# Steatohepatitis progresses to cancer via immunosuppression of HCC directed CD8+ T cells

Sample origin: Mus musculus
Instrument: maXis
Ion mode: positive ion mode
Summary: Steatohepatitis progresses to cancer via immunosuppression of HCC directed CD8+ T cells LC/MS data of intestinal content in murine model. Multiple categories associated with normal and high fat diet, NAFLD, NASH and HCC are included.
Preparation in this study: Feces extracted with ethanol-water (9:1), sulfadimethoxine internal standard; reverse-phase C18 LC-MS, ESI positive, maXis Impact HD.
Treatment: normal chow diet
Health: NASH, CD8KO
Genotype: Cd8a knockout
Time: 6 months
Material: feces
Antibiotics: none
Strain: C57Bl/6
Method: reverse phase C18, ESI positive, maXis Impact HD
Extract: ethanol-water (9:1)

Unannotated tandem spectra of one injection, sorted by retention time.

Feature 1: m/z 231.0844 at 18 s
86.095:20 100.076:175 114.092:26 116.070:39 116.108:11 141.018:12 147.114:16 171.152:13 184.099:12 188.108:19 212.093:13 213.160:13 214.111:26 231.084:999

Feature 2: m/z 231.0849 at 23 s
132.104:58 144.958:38 158.014:33 162.971:54 170.999:34 176.094:34 186.110:53 190.968:68 196.056:35 206.887:33 208.979:49 212.089:44 221.997:41 231.087:999

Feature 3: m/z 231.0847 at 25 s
85.028:67 112.087:47 113.038:63 114.096:53 115.034:53 124.080:58 128.036:50 134.927:53 144.957:98 145.989:55 152.112:77 162.971:78 209.006:67 231.083:999

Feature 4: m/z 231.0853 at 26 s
85.028:71 101.007:64 126.056:54 128.114:58 132.100:125 150.963:53 167.010:58 179.027:53 185.032:51 201.984:51 204.131:63 212.135:56 213.023:110 231.085:999

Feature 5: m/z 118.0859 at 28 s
91.050:70 101.039:65 101.059:160 118.085:999

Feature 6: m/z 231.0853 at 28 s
79.018:121 88.038:134 91.053:131 98.031:98 98.975:134 100.072:92 114.071:128 160.972:98 161.011:102 182.995:88 185.997:118 213.044:124 215.088:85 231.087:999

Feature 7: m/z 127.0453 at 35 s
84.960:557 109.034:94 110.891:56 127.048:999

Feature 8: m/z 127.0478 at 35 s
82.064:70 84.959:372 96.985:38 102.974:52 108.963:37 109.028:141 109.100:38 113.018:48 115.047:48 120.984:64 127.051:999

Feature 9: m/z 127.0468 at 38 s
81.068:55 84.938:49 84.958:201 85.028:65 85.962:145 99.063:55 102.951:63 108.011:37 127.051:999

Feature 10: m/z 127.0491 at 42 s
84.958:299 89.960:35 108.985:42 124.068:39 127.049:999

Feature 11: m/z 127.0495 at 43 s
84.959:394 102.971:84 108.012:56 109.039:45 110.019:44 124.035:49 127.049:999

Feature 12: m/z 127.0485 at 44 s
84.958:127 97.992:36 100.075:33 102.971:91 108.049:36 111.009:48 112.995:36 127.049:999

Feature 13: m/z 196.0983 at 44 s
83.047:77 101.060:158 111.984:123 126.022:75 133.049:274 150.056:72 150.966:105 151.037:72 151.093:75 155.974:114 173.987:320 180.066:77 191.994:77 196.099:999

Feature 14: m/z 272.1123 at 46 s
112.034:583 120.079:604 126.042:645 138.048:604 157.071:583 159.074:583 163.033:999 181.002:583 186.102:645 204.118:666 219.034:583 236.041:728 240.086:645 254.102:604

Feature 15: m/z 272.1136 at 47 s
98.048:132 99.046:132 130.093:141 138.050:145 143.031:104 159.087:136 167.066:136 168.032:132 226.073:123 228.131:127 239.053:118 245.129:123 254.989:109 272.112:999

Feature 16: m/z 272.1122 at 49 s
99.080:86 110.064:95 120.079:132 127.048:83 129.102:86 158.974:86 168.108:86 177.169:98 183.067:89 189.067:92 191.846:141 227.143:86 248.015:101 272.114:999

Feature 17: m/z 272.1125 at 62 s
126.946:79 136.057:138 137.044:149 141.050:74 168.046:83 189.010:72 198.050:68 207.024:77 212.095:81 224.022:79 229.992:72 257.114:83 270.142:70 272.114:999

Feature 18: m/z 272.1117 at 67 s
88.058:95 120.024:127 130.083:109 137.046:295 138.050:225 142.953:91 151.041:91 156.066:113 209.096:98 216.946:84 219.061:98 243.021:113 262.060:134 272.114:999

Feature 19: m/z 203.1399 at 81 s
86.096:231 132.102:538 144.064:79 147.112:94 155.976:328 156.143:113 157.035:89 157.137:147 170.113:89 173.982:76 176.988:84 187.130:76 188.126:121 203.138:999

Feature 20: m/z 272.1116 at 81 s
96.986:86 128.962:105 150.984:92 160.136:122 170.035:105 182.120:89 197.088:142 209.080:99 211.065:109 226.076:158 227.148:102 262.076:99 270.178:142 272.109:999

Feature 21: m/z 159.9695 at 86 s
95.048:127 97.969:322 98.976:93 100.072:122 101.062:136 118.083:307 118.940:146 120.026:132 131.975:117 135.996:127 136.819:132 141.954:122 142.122:117 159.969:999

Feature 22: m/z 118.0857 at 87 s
100.075:80 118.086:999

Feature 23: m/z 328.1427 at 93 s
132.070:150 145.045:152 214.086:155 244.089:152 263.236:212 264.125:325 292.120:412 293.120:189 310.130:999 311.125:152 311.292:218 326.172:215 326.206:173 328.144:343

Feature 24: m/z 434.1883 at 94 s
137.047:20 151.086:19 169.099:101 201.070:58 204.089:25 240.179:22 254.177:20 301.169:20 323.156:67 392.174:50 416.190:28 417.166:20 432.192:27 434.189:999

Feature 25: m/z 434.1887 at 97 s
96.868:41 153.106:39 169.101:67 200.199:44 223.073:58 248.140:49 272.107:61 272.143:63 281.081:41 392.178:41 419.191:40 432.166:102 432.261:47 434.189:999

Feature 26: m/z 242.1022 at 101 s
84.077:75 127.052:200 130.088:59 136.075:66 141.105:61 149.130:59 150.057:83 165.034:59 171.063:63 189.125:93 211.094:61 224.108:78 225.083:64 242.101:999

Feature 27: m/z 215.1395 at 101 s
84.041:115 86.095:283 102.049:122 116.074:223 121.062:209 144.105:182 163.126:149 180.065:115 192.137:128 197.042:152 199.093:186 203.139:125 209.976:115 215.137:999

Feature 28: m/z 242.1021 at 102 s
86.097:43 111.069:45 114.052:51 120.081:59 127.054:45 130.088:62 136.077:68 139.048:45 148.110:60 178.046:59 201.793:56 224.058:59 235.133:46 242.101:999

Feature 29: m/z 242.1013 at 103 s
84.079:77 86.096:73 120.080:49 129.104:51 153.104:37 184.113:50 189.125:42 198.116:41 199.117:41 206.038:45 207.074:55 220.132:53 225.158:37 242.100:999

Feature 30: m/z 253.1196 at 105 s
86.095:296 120.078:209 127.086:112 166.093:140 190.089:134 192.102:168 203.110:146 206.095:143 215.025:128 233.130:115 234.095:137 234.129:314 237.126:121 253.122:999

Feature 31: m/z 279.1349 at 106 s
84.080:81 86.094:137 110.073:112 116.072:498 136.076:999 137.081:132 157.136:89 164.093:91 213.015:100 234.118:96 259.137:89 260.145:108 261.119:100 279.132:540

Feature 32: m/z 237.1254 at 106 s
84.079:269 86.092:274 120.083:473 151.069:258 166.083:435 173.079:258 178.090:338 181.101:247 190.091:478 194.081:274 198.127:489 218.098:290 220.138:269 237.122:999

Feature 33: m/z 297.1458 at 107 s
86.095:183 152.070:115 189.106:102 192.030:153 222.080:102 236.098:137 239.101:112 244.065:202 262.067:112 280.074:142 280.121:137 281.143:96 295.166:158 297.148:999

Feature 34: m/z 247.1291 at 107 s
84.079:229 86.094:195 97.911:177 130.064:229 132.101:299 148.116:140 151.124:166 155.082:188 158.061:184 186.145:206 229.117:225 230.052:140 234.055:247 247.127:999

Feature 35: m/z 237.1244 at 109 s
86.097:343 107.047:252 130.085:252 169.100:265 174.090:274 177.054:304 180.109:248 190.122:634 191.117:352 192.094:261 218.092:252 219.095:313 220.143:382 237.126:999

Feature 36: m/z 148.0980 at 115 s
84.077:25 92.059:27 112.087:19 113.058:127 114.066:47 114.966:19 121.040:20 126.079:28 131.001:22 139.076:17 140.083:206 141.085:21 142.020:31 148.098:999

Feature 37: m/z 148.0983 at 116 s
88.023:35 98.033:43 101.984:23 113.059:170 114.054:24 114.065:23 126.064:107 132.002:28 136.054:22 140.060:35 140.082:293 141.085:48 142.090:25 148.099:999

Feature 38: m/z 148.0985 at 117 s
84.077:22 88.014:18 98.070:21 112.088:25 113.057:78 113.090:39 122.065:18 125.109:25 126.064:96 127.072:23 130.068:20 132.002:20 140.083:240 148.098:999

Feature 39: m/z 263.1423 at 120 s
84.080:569 86.096:999 122.062:655 129.071:645 135.116:612 146.062:548 152.071:623 189.075:784 202.161:548 234.069:569 244.094:559 245.086:548 248.094:591 261.148:634

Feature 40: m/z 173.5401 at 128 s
113.960:303 118.115:151 127.981:172 131.976:227 138.058:182 144.052:161 148.038:222 149.049:272 155.000:202 156.096:187 161.012:999 161.171:172 162.029:308 170.095:212

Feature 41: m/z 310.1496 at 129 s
84.080:31 86.096:34 105.068:24 114.059:26 146.028:265 147.023:24 165.101:27 192.070:27 245.230:24 265.252:58 283.166:27 293.071:41 308.192:35 310.148:999

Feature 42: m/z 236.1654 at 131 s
86.096:461 114.025:500 116.069:999 135.079:602 136.106:576 163.122:410 177.091:448 188.114:525 192.076:397 196.105:422 207.008:435 214.120:615 215.102:500 225.125:422

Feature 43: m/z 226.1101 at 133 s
86.093:159 136.114:232 139.058:124 141.052:118 153.139:294 162.093:156 189.132:124 202.088:121 210.150:152 212.099:145 219.121:225 223.079:128 224.122:173 226.109:999

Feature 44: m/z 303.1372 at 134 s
86.094:254 129.103:215 130.084:254 143.116:522 157.132:218 171.112:999 183.117:244 185.129:244 195.092:367 202.106:163 246.170:165 285.122:310 301.123:168 303.135:923

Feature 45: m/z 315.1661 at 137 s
114.066:999 116.068:129 130.052:123 166.063:107 201.123:115 235.112:107 236.094:272 253.119:235 253.167:213 278.101:310 313.098:117 313.184:203 313.214:140 315.166:951

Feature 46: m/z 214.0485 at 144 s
98.063:65 105.007:73 105.071:61 113.047:59 125.988:61 132.962:59 147.080:63 159.074:61 170.030:65 173.980:83 189.056:73 191.090:77 198.152:61 214.050:999

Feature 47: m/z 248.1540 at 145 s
84.079:44 113.070:67 119.049:94 129.138:76 153.107:53 154.079:43 155.118:125 156.120:44 212.177:46 225.092:708 226.098:139 227.152:53 229.202:178 248.155:999

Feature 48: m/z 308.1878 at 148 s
97.099:999 105.066:666 146.062:589 162.037:910 163.125:564 170.125:641 178.084:615 181.104:641 183.117:653 233.296:577 287.826:628 289.135:653 306.104:679 306.172:922

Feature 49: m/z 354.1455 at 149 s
98.094:243 110.070:188 120.080:224 130.067:210 130.087:261 149.073:203 150.054:478 152.068:228 176.110:224 198.117:185 207.083:239 352.165:413 352.198:250 354.149:999

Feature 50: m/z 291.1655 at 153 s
84.080:168 114.088:110 114.103:163 118.085:93 120.080:90 131.885:108 146.061:139 198.087:176 244.100:172 248.191:101 251.182:106 272.136:115 278.059:157 291.168:999

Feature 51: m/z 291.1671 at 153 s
83.051:127 88.101:130 198.090:164 207.081:158 226.088:133 244.093:217 262.143:177 275.119:130 278.061:133 280.108:140 281.134:177 289.157:208 289.176:177 291.164:999

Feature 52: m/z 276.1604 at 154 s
86.097:244 114.102:121 130.085:189 166.086:194 219.133:191 229.127:102 231.118:131 234.156:105 243.078:139 247.076:197 252.134:102 260.095:105 274.206:254 276.159:999

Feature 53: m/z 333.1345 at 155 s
84.080:253 86.095:502 120.086:216 123.044:465 128.108:245 149.061:245 161.060:224 173.129:865 179.074:281 182.095:228 201.125:999 297.112:832 331.124:330 331.170:481

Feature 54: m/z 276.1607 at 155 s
84.079:228 86.096:363 120.078:289 131.128:343 166.086:251 171.128:162 223.083:177 235.075:162 257.139:150 259.221:143 269.228:147 274.205:417 274.272:147 276.158:999

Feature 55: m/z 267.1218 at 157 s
84.080:49 99.107:45 146.096:48 147.112:42 156.048:41 156.079:42 203.143:38 208.123:38 213.115:59 220.139:65 223.033:43 250.018:44 260.162:42 267.122:999

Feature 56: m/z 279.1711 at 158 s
86.095:326 120.080:999 121.082:107 130.064:85 131.069:70 166.088:150 171.130:64 199.133:88 236.170:67 239.003:85 246.173:120 260.150:91 261.190:64 279.174:731

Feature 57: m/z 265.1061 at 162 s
120.083:65 149.121:36 162.117:54 166.145:42 175.118:50 218.116:40 219.152:60 220.094:40 229.106:38 233.104:44 239.157:40 248.092:51 263.128:47 265.104:999

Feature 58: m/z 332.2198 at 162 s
86.094:385 173.130:999 182.089:259 201.127:740 259.129:289 291.147:710 302.127:467 314.199:249 316.168:294 322.179:289 324.159:314 330.103:249 330.151:345 330.206:527

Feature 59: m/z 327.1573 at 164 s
164.072:437 182.081:547 183.093:290 222.114:250 250.109:597 251.116:297 264.125:360 265.258:217 267.135:999 274.107:327 291.136:272 292.117:829 325.177:437 327.153:924

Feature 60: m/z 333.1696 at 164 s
84.079:240 86.094:304 132.105:236 162.089:274 164.073:399 173.129:540 259.117:309 279.161:219 291.149:999 302.126:249 318.126:240 331.169:279 331.227:227 333.169:956
